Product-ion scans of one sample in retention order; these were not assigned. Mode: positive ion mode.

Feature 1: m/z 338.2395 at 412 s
'83.085': 4
'95.052': 5
'95.088': 4
'107.089': 4
'109.030': 7
'111.086': 4
'123.045': 21
'151.112': 5
'163.112': 4
'165.093': 12
'178.974': 5
'179.106': 7
'179.143': 5
'193.089': 5
'193.123': 100
'193.164': 5
'194.125': 8
'199.152': 4
'212.081': 4
'251.082': 5
'291.205': 4
'313.099': 4

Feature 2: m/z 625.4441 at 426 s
'95.087': 5
'107.085': 3
'149.097': 3
'173.132': 3
'199.147': 3
'289.946': 4
'393.970': 5
'413.976': 4
'419.329': 3
'437.342': 6
'438.344': 3
'476.000': 6
'477.988': 8
'478.983': 3
'540.005': 16
'541.008': 5
'558.017': 3
'559.017': 3
'622.028': 100
'622.122': 3
'623.031': 41
'623.407': 3

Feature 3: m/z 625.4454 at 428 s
'197.132': 3
'199.148': 4
'201.127': 4
'229.160': 6
'290.925': 3
'393.970': 4
'413.973': 3
'415.970': 4
'419.331': 5
'420.336': 4
'437.218': 3
'437.344': 8
'455.986': 4
'475.994': 5
'477.990': 6
'540.007': 15
'541.009': 5
'558.018': 4
'622.030': 100
'623.030': 42
'623.417': 5
'625.439': 3

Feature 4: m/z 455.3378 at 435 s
'93.068': 65
'107.086': 47
'121.062': 43
'125.134': 49
'133.104': 42
'135.118': 42
'146.107': 40
'149.129': 42
'153.124': 44
'159.118': 43
'163.075': 44
'165.055': 43
'188.157': 48
'201.166': 57
'215.141': 43
'227.134': 43
'237.163': 44
'293.142': 48
'307.141': 40
'417.712': 40
'421.343': 100
'439.352': 58

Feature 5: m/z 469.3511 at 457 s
'79.051': 43
'83.086': 54
'93.072': 43
'95.090': 42
'107.088': 75
'109.061': 41
'109.102': 42
'111.040': 38
'111.085': 59
'125.059': 41
'129.092': 100
'133.094': 42
'135.118': 42
'175.097': 90
'232.938': 44
'269.231': 40
'350.304': 43
'394.321': 46
'466.534': 75
'467.339': 41
'467.526': 80
'469.347': 67

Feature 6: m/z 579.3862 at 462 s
'91.052': 12
'121.100': 9
'123.086': 12
'183.098': 8
'201.093': 6
'209.113': 7
'233.088': 6
'268.189': 6
'293.094': 6
'295.188': 6
'306.175': 6
'321.132': 6
'323.180': 9
'338.131': 6
'369.303': 6
'371.238': 7
'428.361': 6
'521.346': 7
'545.339': 16
'546.343': 9
'577.405': 22
'579.387': 100

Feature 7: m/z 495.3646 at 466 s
'123.080': 6
'135.119': 9
'138.105': 5
'159.090': 5
'184.074': 5
'187.104': 5
'192.117': 5
'200.969': 4
'213.114': 4
'217.146': 9
'218.146': 4
'223.097': 4
'242.281': 5
'313.270': 9
'335.247': 9
'381.277': 10
'389.809': 5
'396.399': 4
'457.371': 7
'492.346': 5
'493.343': 4
'495.366': 100

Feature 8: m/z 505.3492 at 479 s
'93.071': 3
'97.070': 4
'105.069': 3
'107.095': 4
'109.064': 3
'117.075': 4
'119.090': 3
'121.100': 3
'125.099': 4
'133.098': 3
'151.112': 4
'162.103': 4
'168.101': 3
'177.007': 3
'187.134': 4
'197.115': 3
'223.131': 6
'237.187': 5
'327.287': 4
'379.312': 5
'407.096': 3
'505.348': 100

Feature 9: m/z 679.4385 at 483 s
'89.059': 4
'109.106': 6
'125.098': 6
'157.103': 5
'181.081': 5
'184.076': 8
'197.083': 5
'211.097': 8
'227.126': 8
'235.097': 5
'293.210': 5
'311.298': 5
'312.298': 7
'384.219': 5
'423.203': 20
'483.365': 6
'491.337': 12
'505.353': 15
'506.353': 7
'676.467': 5
'677.455': 22
'679.438': 100

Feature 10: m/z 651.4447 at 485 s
'97.101': 7
'107.086': 9
'111.081': 15
'145.101': 9
'184.073': 14
'197.080': 13
'198.080': 8
'216.029': 8
'217.157': 9
'227.130': 8
'283.266': 9
'313.271': 13
'373.215': 7
'395.201': 11
'396.207': 8
'463.330': 9
'477.348': 14
'491.336': 11
'492.344': 8
'505.345': 10
'649.432': 13
'651.443': 100

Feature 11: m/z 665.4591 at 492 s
'107.087': 2
'123.119': 2
'125.097': 2
'184.074': 6
'189.113': 2
'211.095': 9
'227.126': 3
'283.262': 2
'311.294': 2
'313.271': 3
'407.235': 2
'409.220': 13
'410.225': 4
'455.371': 4
'477.355': 13
'478.358': 3
'495.268': 4
'505.348': 10
'506.353': 3
'551.321': 2
'663.476': 12
'665.459': 100

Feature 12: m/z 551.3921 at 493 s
'109.107': 11
'115.140': 9
'127.105': 9
'133.087': 8
'138.061': 9
'157.107': 8
'168.078': 8
'177.092': 8
'233.173': 9
'234.170': 11
'263.130': 9
'267.123': 10
'267.173': 11
'309.161': 13
'311.200': 9
'326.280': 10
'379.895': 9
'491.485': 9
'505.325': 9
'514.413': 8
'549.379': 29
'551.391': 100

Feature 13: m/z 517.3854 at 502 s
'79.054': 2
'81.071': 3
'93.082': 2
'109.065': 5
'109.106': 2
'145.104': 4
'174.174': 2
'181.123': 3
'197.076': 2
'221.149': 3
'233.115': 9
'235.132': 5
'261.147': 100
'262.152': 18
'263.153': 5
'275.168': 3
'313.167': 2
'315.292': 2
'324.319': 2
'500.586': 2
'515.345': 4
'517.387': 22

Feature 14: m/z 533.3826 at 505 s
'83.052': 4
'95.083': 3
'103.069': 3
'107.074': 3
'111.080': 4
'126.101': 3
'133.101': 4
'136.095': 3
'149.095': 3
'235.171': 3
'249.114': 5
'255.124': 4
'274.148': 3
'275.127': 3
'279.154': 4
'280.159': 3
'281.136': 3
'284.257': 3
'469.327': 3
'531.365': 3
'531.426': 3
'533.380': 100

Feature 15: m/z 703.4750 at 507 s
'95.088': 6
'151.081': 13
'163.115': 8
'166.091': 6
'189.112': 6
'225.111': 7
'227.128': 11
'249.109': 41
'250.110': 6
'283.260': 9
'305.136': 8
'417.230': 10
'420.247': 7
'447.235': 29
'448.242': 6
'449.302': 6
'477.360': 8
'497.388': 11
'498.388': 8
'543.366': 14
'701.494': 16
'703.476': 100

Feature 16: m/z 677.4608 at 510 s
'109.104': 12
'152.113': 8
'157.100': 9
'197.081': 8
'209.075': 8
'213.109': 9
'227.132': 10
'231.123': 8
'267.158': 8
'319.184': 9
'391.245': 9
'395.201': 12
'417.241': 9
'421.219': 12
'490.363': 12
'495.276': 9
'505.347': 24
'551.328': 14
'657.448': 8
'674.469': 15
'675.472': 34
'677.460': 100

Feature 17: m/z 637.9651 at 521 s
'97.106': 19
'109.100': 19
'115.114': 31
'117.094': 39
'123.120': 24
'135.082': 21
'136.109': 25
'151.106': 30
'173.156': 44
'191.108': 24
'209.078': 35
'225.078': 20
'237.099': 20
'333.144': 20
'371.236': 23
'394.277': 22
'411.354': 26
'412.357': 21
'460.302': 20
'634.440': 26
'635.444': 100
'636.453': 36

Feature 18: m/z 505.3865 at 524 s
'109.099': 4
'115.157': 4
'125.097': 4
'129.063': 4
'169.037': 4
'184.890': 3
'187.147': 3
'268.302': 5
'270.920': 4
'277.167': 4
'316.141': 4
'445.385': 4
'487.388': 4
'503.268': 5
'503.311': 3
'503.362': 5
'503.406': 5
'505.387': 100

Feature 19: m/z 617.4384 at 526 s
'133.103': 6
'209.079': 6
'287.155': 5
'331.152': 6
'333.169': 36
'333.209': 9
'333.243': 7
'335.179': 6
'353.982': 6
'361.197': 10
'363.185': 5
'363.222': 15
'391.976': 5
'397.217': 11
'415.235': 6
'441.331': 8
'477.983': 6
'540.016': 9
'558.017': 5
'573.356': 6
'615.421': 15
'617.436': 100

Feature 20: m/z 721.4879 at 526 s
'87.046': 10
'117.093': 5
'125.100': 5
'133.101': 4
'155.107': 5
'227.131': 5
'239.124': 9
'291.214': 4
'371.249': 4
'389.261': 6
'415.253': 5
'435.243': 4
'465.244': 23
'466.257': 5
'496.327': 7
'505.352': 10
'525.348': 6
'533.381': 14
'679.456': 5
'718.494': 6
'719.502': 19
'721.490': 100

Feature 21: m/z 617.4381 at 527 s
'151.116': 3
'183.062': 3
'187.151': 4
'227.135': 3
'331.149': 5
'332.162': 4
'333.168': 17
'334.161': 4
'347.196': 3
'359.186': 5
'361.202': 4
'362.203': 3
'363.215': 12
'393.353': 5
'409.331': 4
'412.357': 4
'477.994': 5
'540.013': 4
'558.015': 5
'615.423': 9
'615.581': 6
'617.439': 100

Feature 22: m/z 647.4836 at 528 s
'121.102': 14
'213.118': 11
'221.114': 9
'222.160': 9
'227.214': 9
'307.154': 9
'313.273': 11
'317.170': 11
'333.170': 16
'333.208': 10
'334.166': 12
'335.217': 14
'337.234': 9
'347.221': 11
'361.230': 15
'363.208': 12
'391.249': 49
'393.252': 10
'505.392': 9
'644.462': 14
'645.470': 73
'647.484': 100

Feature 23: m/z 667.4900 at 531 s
'115.113': 51
'119.085': 100
'145.052': 40
'145.107': 40
'173.132': 61
'173.153': 95
'193.078': 41
'207.140': 48
'223.131': 47
'241.108': 60
'255.123': 47
'273.252': 42
'277.145': 42
'283.116': 46
'312.290': 52
'377.230': 73
'409.765': 45
'505.392': 42
'664.465': 54
'664.513': 41
'665.490': 45
'665.663': 45

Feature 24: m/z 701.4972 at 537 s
'183.062': 8
'223.060': 8
'233.149': 9
'249.146': 10
'261.149': 11
'263.159': 8
'311.304': 7
'347.181': 8
'361.219': 9
'393.218': 13
'399.200': 8
'415.212': 8
'417.224': 33
'418.232': 10
'447.270': 10
'449.292': 9
'645.490': 11
'698.485': 44
'698.985': 33
'699.487': 34
'699.984': 20
'701.493': 100

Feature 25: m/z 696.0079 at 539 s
'105.072': 54
'117.091': 70
'167.103': 69
'173.153': 100
'193.123': 33
'221.120': 35
'223.128': 48
'251.130': 34
'279.161': 66
'335.200': 34
'359.222': 47
'375.210': 34
'377.238': 34
'378.237': 45
'387.240': 53
'411.361': 40
'476.341': 37
'543.390': 34
'692.482': 35
'693.490': 81
'694.438': 38
'694.473': 40

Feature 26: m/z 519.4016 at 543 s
'91.056': 3
'93.070': 4
'119.090': 3
'122.108': 3
'135.116': 2
'177.130': 3
'194.993': 2
'196.140': 3
'217.124': 3
'221.110': 2
'239.127': 3
'250.127': 2
'263.077': 3
'263.163': 100
'264.168': 18
'265.168': 4
'281.172': 3
'289.194': 2
'293.173': 3
'335.219': 3
'516.375': 3
'519.400': 20

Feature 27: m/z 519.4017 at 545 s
'217.122': 4
'263.162': 100
'264.166': 19
'265.166': 2
'519.402': 11

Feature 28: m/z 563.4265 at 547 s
'83.066': 4
'100.113': 3
'163.079': 4
'166.170': 4
'194.129': 3
'233.026': 4
'235.143': 4
'237.110': 4
'249.147': 3
'268.271': 4
'279.156': 4
'282.285': 4
'292.188': 4
'310.305': 11
'311.302': 3
'349.992': 3
'407.258': 4
'503.272': 3
'561.284': 4
'561.327': 4
'561.400': 6
'563.427': 100

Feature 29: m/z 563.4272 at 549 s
'90.976': 6
'151.112': 8
'179.107': 10
'185.135': 11
'185.154': 8
'246.140': 6
'250.149': 7
'275.089': 5
'281.286': 7
'282.278': 9
'307.114': 7
'310.276': 6
'310.310': 15
'313.325': 6
'368.332': 6
'378.216': 7
'380.213': 6
'451.225': 6
'561.324': 16
'561.420': 7
'561.531': 5
'563.424': 100

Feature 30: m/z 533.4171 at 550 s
'95.088': 6
'101.061': 6
'107.084': 6
'127.075': 6
'135.079': 6
'147.122': 7
'161.099': 9
'175.092': 6
'175.147': 6
'193.126': 5
'195.976': 5
'211.096': 8
'245.107': 6
'249.153': 4
'261.154': 5
'282.279': 5
'298.340': 4
'320.133': 5
'343.185': 6
'376.846': 5
'469.288': 5
'533.415': 100

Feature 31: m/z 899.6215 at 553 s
'87.045': 100
'117.095': 21
'157.120': 16
'165.089': 18
'200.122': 22
'203.126': 34
'208.029': 16
'233.179': 18
'261.171': 26
'262.173': 15
'291.217': 26
'301.171': 17
'313.198': 17
'329.178': 16
'336.719': 16
'399.223': 17
'417.246': 32
'429.282': 42
'496.343': 16
'591.377': 17
'897.633': 26
'899.619': 57

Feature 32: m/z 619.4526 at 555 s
'198.089': 10
'206.969': 11
'232.998': 8
'269.934': 9
'289.944': 10
'291.161': 8
'307.189': 38
'308.190': 16
'319.192': 10
'331.953': 13
'351.960': 8
'393.970': 12
'413.976': 10
'415.973': 13
'455.985': 12
'475.994': 21
'477.986': 33
'540.006': 56
'558.014': 21
'573.312': 8
'617.473': 16
'619.453': 100

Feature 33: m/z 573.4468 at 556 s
'107.086': 6
'113.097': 6
'132.986': 5
'145.045': 6
'251.136': 6
'261.112': 9
'261.147': 100
'262.148': 21
'273.143': 6
'275.162': 9
'280.159': 5
'289.173': 14
'291.273': 6
'295.133': 6
'299.232': 6
'313.153': 5
'329.160': 8
'383.190': 8
'404.217': 6
'417.333': 9
'514.390': 6
'573.447': 50

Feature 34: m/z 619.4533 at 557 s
'287.949': 33
'289.936': 23
'307.187': 49
'308.191': 24
'309.195': 22
'317.173': 41
'318.180': 23
'319.184': 32
'320.185': 25
'333.187': 25
'351.962': 21
'391.976': 23
'413.969': 25
'415.966': 41
'475.993': 52
'477.989': 74
'540.004': 88
'558.013': 47
'559.484': 20
'616.462': 35
'617.471': 73
'619.455': 100

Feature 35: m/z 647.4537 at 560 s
'117.092': 38
'135.116': 11
'175.135': 22
'186.130': 12
'197.112': 12
'233.173': 15
'235.103': 12
'237.109': 12
'283.259': 13
'319.179': 12
'363.213': 64
'364.222': 15
'391.200': 13
'395.326': 11
'400.287': 12
'496.330': 14
'554.369': 15
'563.376': 14
'644.456': 11
'645.470': 56
'645.520': 19
'647.452': 100

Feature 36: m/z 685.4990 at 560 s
'118.127': 6
'133.098': 5
'223.092': 5
'237.105': 6
'249.112': 10
'291.159': 8
'347.232': 11
'359.031': 12
'385.230': 6
'399.217': 11
'401.230': 100
'402.234': 34
'431.238': 10
'431.283': 8
'432.275': 7
'486.346': 6
'543.360': 5
'621.454': 6
'683.427': 7
'683.483': 11
'683.604': 8
'685.500': 43

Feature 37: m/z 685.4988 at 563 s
'125.097': 4
'133.103': 4
'239.095': 3
'243.176': 4
'267.124': 5
'279.123': 3
'295.898': 4
'329.152': 4
'363.251': 4
'373.187': 4
'377.166': 3
'401.230': 100
'402.237': 20
'403.236': 5
'425.182': 3
'431.270': 8
'431.351': 4
'460.392': 4
'505.330': 3
'682.477': 3
'683.482': 5
'685.498': 50

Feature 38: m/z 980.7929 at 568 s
'87.045': 3
'123.120': 3
'206.893': 3
'283.205': 3
'283.263': 100
'284.265': 20
'311.294': 94
'312.299': 18
'321.153': 4
'327.285': 3
'413.353': 3
'443.376': 3
'540.498': 3
'558.338': 3
'973.367': 3
'977.019': 3
'977.339': 5
'977.683': 7
'977.699': 4
'978.021': 3
'978.681': 4
'980.793': 17

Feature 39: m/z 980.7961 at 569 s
'175.101': 4
'177.111': 3
'179.106': 3
'235.959': 3
'239.237': 3
'279.166': 2
'282.999': 2
'283.263': 100
'284.266': 24
'311.295': 99
'312.298': 23
'313.293': 3
'355.329': 3
'444.352': 3
'481.296': 3
'551.429': 3
'957.705': 2
'976.992': 3
'977.347': 3
'977.677': 4
'978.022': 3
'980.788': 14

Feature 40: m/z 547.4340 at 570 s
'93.070': 2
'147.016': 2
'183.062': 2
'263.162': 100
'264.167': 17
'281.177': 3
'296.339': 3
'401.228': 2
'501.393': 2
'527.412': 2
'545.385': 2
'547.435': 18

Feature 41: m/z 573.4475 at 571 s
'101.073': 4
'115.065': 4
'130.163': 5
'140.902': 4
'167.031': 4
'197.082': 7
'227.202': 8
'233.115': 100
'234.121': 10
'239.142': 5
'261.147': 13
'262.150': 4
'263.127': 8
'263.162': 9
'291.191': 18
'313.911': 6
'329.135': 5
'436.445': 4
'559.323': 5
'571.432': 5
'571.507': 6
'573.451': 18

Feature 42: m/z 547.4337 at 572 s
'159.117': 2
'217.123': 4
'263.162': 100
'264.166': 17
'265.168': 3
'547.430': 17

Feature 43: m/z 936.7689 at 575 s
'111.105': 3
'141.136': 3
'143.110': 3
'151.107': 3
'166.129': 3
'175.105': 3
'179.110': 3
'248.153': 3
'283.264': 100
'284.267': 20
'285.272': 3
'285.316': 3
'287.081': 3
'311.295': 82
'312.297': 15
'313.301': 3
'343.204': 3
'418.430': 3
'443.373': 3
'825.565': 3
'846.420': 3
'936.767': 16

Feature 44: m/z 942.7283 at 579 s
'125.099': 9
'131.087': 8
'161.119': 9
'175.133': 9
'204.055': 10
'233.144': 8
'252.897': 9
'283.266': 32
'284.266': 15
'309.279': 9
'311.297': 15
'312.302': 13
'363.289': 9
'381.161': 9
'395.259': 9
'527.443': 9
'575.373': 10
'781.202': 11
'938.957': 10
'939.287': 9
'939.664': 11
'942.729': 100

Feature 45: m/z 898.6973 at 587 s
'117.091': 15
'197.112': 6
'228.205': 6
'233.175': 13
'250.206': 6
'273.212': 7
'283.263': 12
'284.263': 10
'311.293': 16
'313.298': 11
'351.225': 11
'505.347': 6
'554.368': 9
'573.407': 6
'587.376': 7
'612.910': 7
'615.449': 7
'700.463': 6
'895.653': 10
'895.761': 6
'896.656': 7
'898.700': 100

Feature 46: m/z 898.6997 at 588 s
'90.976': 6
'117.089': 6
'175.132': 11
'186.128': 6
'258.162': 6
'284.267': 12
'311.299': 20
'312.299': 10
'313.195': 9
'313.297': 9
'409.773': 6
'587.479': 6
'615.464': 6
'679.445': 6
'697.984': 6
'737.504': 17
'829.839': 6
'881.598': 7
'895.614': 6
'895.752': 13
'896.670': 6
'898.704': 100

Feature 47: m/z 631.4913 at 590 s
'96.019': 7
'209.076': 6
'223.096': 9
'229.078': 7
'241.087': 7
'255.233': 11
'283.047': 7
'284.264': 7
'289.187': 6
'301.178': 10
'319.191': 6
'321.182': 8
'338.278': 9
'345.203': 7
'345.244': 14
'347.178': 7
'347.218': 100
'348.224': 9
'349.226': 8
'350.115': 6
'412.361': 6
'631.487': 20

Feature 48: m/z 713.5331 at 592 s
'97.093': 10
'117.094': 9
'123.042': 9
'153.121': 9
'195.101': 12
'203.172': 9
'265.097': 11
'317.169': 12
'337.164': 9
'389.225': 11
'401.229': 100
'401.316': 15
'402.238': 41
'413.296': 10
'423.254': 10
'431.280': 12
'461.944': 9
'563.374': 9
'587.455': 15
'603.066': 9
'660.443': 9
'713.533': 55

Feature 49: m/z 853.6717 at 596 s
'117.153': 8
'124.091': 7
'149.096': 7
'184.899': 6
'188.114': 6
'226.944': 8
'239.133': 7
'255.889': 8
'283.264': 11
'284.268': 10
'285.265': 7
'308.259': 7
'311.297': 13
'312.294': 8
'344.137': 8
'507.929': 7
'666.825': 8
'724.479': 8
'750.775': 7
'850.985': 8
'851.539': 12
'853.675': 100

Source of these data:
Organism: Homo sapiens
Acquired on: maXis
Method: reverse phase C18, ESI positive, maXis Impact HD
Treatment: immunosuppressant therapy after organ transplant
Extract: methanol 100%
Clinical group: transplant recipients, chronic illness
Study: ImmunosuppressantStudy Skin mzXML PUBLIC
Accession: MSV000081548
